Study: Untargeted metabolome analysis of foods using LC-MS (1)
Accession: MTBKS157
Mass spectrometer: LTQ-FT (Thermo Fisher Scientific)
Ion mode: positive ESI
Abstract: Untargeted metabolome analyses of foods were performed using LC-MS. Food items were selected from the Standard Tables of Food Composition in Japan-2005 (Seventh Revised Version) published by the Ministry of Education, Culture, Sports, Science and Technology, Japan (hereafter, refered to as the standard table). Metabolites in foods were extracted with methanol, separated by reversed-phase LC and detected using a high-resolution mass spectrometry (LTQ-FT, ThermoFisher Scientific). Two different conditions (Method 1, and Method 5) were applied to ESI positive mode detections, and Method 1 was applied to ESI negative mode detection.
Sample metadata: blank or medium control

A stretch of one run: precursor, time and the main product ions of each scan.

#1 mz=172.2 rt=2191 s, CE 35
{"mz": [130.7,131.7,154.2],
 "RelativeIntensity": [100,28,31]}

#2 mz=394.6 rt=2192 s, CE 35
{"mz": [164.9,167.0,181.0,219.3,284.6,327.4,339.3,345.6,352.5,377.2],
 "RelativeIntensity": [19,30,100,21,25,21,10,11,18,61]}

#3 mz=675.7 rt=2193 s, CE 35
{"mz": [546.6],
 "RelativeIntensity": [100]}

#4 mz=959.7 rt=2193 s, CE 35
{"mz": [704.8,857.6,941.6],
 "RelativeIntensity": [100,17,27]}

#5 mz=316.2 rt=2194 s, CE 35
{"mz": [101.9,123.0,133.0,183.9,253.3,254.1,270.1,274.9,298.0],
 "RelativeIntensity": [100,7,11,29,13,55,13,60,59]}

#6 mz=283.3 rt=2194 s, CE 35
{"mz": [109.1,123.2,125.1,133.0,135.1,153.1,157.3,163.2,165.2,177.3,185.3,193.4,199.3,222.9,238.7,241.3,241.9,247.1,248.2,253.2,265.2,274.3],
 "RelativeIntensity": [11,7,5,8,6,8,5,10,6,14,5,4,7,5,18,12,9,27,7,5,100,11]}

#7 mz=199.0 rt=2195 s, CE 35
{"mz": [69.0,78.9,81.0,83.0,84.0,85.0,93.0,97.0,97.9,99.9,107.1,109.0,110.9,121.1,125.1,128.1,153.0,156.9,158.0,163.2,181.0,186.0],
 "RelativeIntensity": [23,12,18,28,16,8,11,26,11,19,22,14,24,10,14,11,11,9,100,32,67,27]}

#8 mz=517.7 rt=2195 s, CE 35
{"mz": [197.5,207.9,264.7,358.9,410.2,477.0,499.6,515.9],
 "RelativeIntensity": [29,13,8,17,18,14,100,28]}

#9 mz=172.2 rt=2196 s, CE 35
{"mz": [130.9,154.1,155.1],
 "RelativeIntensity": [100,57,28]}

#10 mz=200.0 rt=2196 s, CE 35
{"mz": [73.2,79.2,79.9,83.9,98.0,106.9,122.0,129.0,143.2,156.1,157.6,158.9,161.6,176.8,182.2,182.9],
 "RelativeIntensity": [3,4,2,1,5,3,2,3,3,3,3,100,2,4,7,8]}

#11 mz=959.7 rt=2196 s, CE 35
{"mz": [446.0,908.7,913.3,922.6,923.8,941.4,942.2],
 "RelativeIntensity": [58,100,37,11,41,25,50]}

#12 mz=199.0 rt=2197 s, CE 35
{"mz": [67.0,70.9,74.1,79.8,81.1,82.9,83.9,88.9,93.0,94.9,97.1,106.8,109.0,115.8,121.0,135.1,143.1,156.9,157.9,163.2,169.2,181.0],
 "RelativeIntensity": [5,22,5,5,31,32,11,6,7,36,7,5,9,13,13,13,10,30,100,33,18,40]}

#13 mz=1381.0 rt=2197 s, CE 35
{"mz": [438.6,497.2,814.0,884.2,1248.5],
 "RelativeIntensity": [44,100,91,49,58]}

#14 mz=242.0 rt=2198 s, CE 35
{"mz": [109.1,142.0,154.1,181.9,185.0,196.1,199.0,201.0,205.2,208.9,210.1,223.0,224.0],
 "RelativeIntensity": [3,1,2,5,7,1,2,100,3,10,5,2,8]}

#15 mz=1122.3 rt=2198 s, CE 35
{"mz": [595.3,646.1,678.2,778.2,790.0,808.3,878.3,879.5,890.3,899.7,966.9,970.0,971.1,990.2,1122.1],
 "RelativeIntensity": [6,14,8,19,14,3,34,4,26,7,3,8,5,100,45]}

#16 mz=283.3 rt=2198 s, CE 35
{"mz": [91.2,97.2,109.1,123.0,127.3,133.0,135.1,149.0,165.1,169.0,176.9,181.2,195.1,220.6,225.2,237.0,241.1,242.0,247.4,248.3,265.3,268.9],
 "RelativeIntensity": [5,5,6,5,5,6,9,5,5,7,12,7,10,10,6,9,24,14,16,5,100,13]}

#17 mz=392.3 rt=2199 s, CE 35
{"mz": [144.9,149.0,150.0,156.0,167.0,168.1,220.3,244.1,259.9,260.9,261.7,273.5,279.2,280.0,301.9,310.8,333.1,347.1,351.5,374.3,375.4,383.7],
 "RelativeIntensity": [7,100,58,6,45,11,4,4,4,17,16,4,75,65,3,4,4,9,9,14,3,20]}

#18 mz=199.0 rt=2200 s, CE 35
{"mz": [66.7,70.1,71.9,80.9,82.1,83.0,95.0,96.8,111.0,114.1,121.1,122.1,125.0,135.1,136.9,140.9,142.0,153.2,157.9,180.4,181.1,187.4],
 "RelativeIntensity": [33,7,17,23,11,13,11,35,10,17,9,7,17,17,28,6,26,26,100,16,87,17]}

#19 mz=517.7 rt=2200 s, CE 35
{"mz": [221.2,232.9,323.0,363.9,384.5,459.2,463.3,471.9,475.9,481.9,491.8,499.2,500.0,503.5],
 "RelativeIntensity": [18,5,15,13,7,26,15,16,16,29,13,53,15,100]}

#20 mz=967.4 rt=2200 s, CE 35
{"mz": [522.4,632.1,651.2,914.6,919.9,930.7],
 "RelativeIntensity": [27,24,52,100,91,43]}

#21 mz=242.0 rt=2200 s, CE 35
{"mz": [171.0,184.9,195.7,200.9,209.9,214.2,223.9,224.5],
 "RelativeIntensity": [18,2,10,100,3,1,13,1]}

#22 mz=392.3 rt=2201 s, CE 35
{"mz": [148.8,150.0,166.9,215.4,260.9,279.0,280.0,287.7,311.0,332.8,346.2,348.0,348.9,356.6,367.1,374.2,383.9,387.5],
 "RelativeIntensity": [86,83,100,6,44,78,40,8,16,11,12,13,20,6,6,12,21,51]}

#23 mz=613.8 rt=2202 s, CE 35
{"mz": [272.0,490.7,496.1,554.9,565.7,584.7,594.7,596.1,613.8],
 "RelativeIntensity": [8,21,22,30,33,100,37,48,18]}

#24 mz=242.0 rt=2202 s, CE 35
{"mz": [197.3,197.9,200.1,200.9,223.4,224.1],
 "RelativeIntensity": [8,2,5,100,2,8]}

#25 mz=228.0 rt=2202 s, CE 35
{"mz": [95.1,132.9,135.1,187.0,200.0,204.6,209.9],
 "RelativeIntensity": [1,2,2,100,1,3,9]}

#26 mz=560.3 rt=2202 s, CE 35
{"mz": [299.8,307.3,434.7,465.3,513.0,543.1],
 "RelativeIntensity": [80,36,45,89,100,57]}

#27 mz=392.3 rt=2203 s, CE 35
{"mz": [149.0,167.2,260.7,261.4,275.1,279.0,351.2,356.4,371.0,392.1],
 "RelativeIntensity": [100,27,29,33,59,26,32,61,20,25]}

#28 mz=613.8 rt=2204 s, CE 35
{"mz": [298.8,397.2,455.4,556.2,570.7,585.3,596.1,597.4,600.3],
 "RelativeIntensity": [80,18,34,100,29,23,36,51,37]}

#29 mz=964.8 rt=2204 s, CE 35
{"mz": [445.5,894.4,946.6],
 "RelativeIntensity": [100,20,52]}

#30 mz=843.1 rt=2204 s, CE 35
{"mz": [686.0,825.1],
 "RelativeIntensity": [100,26]}
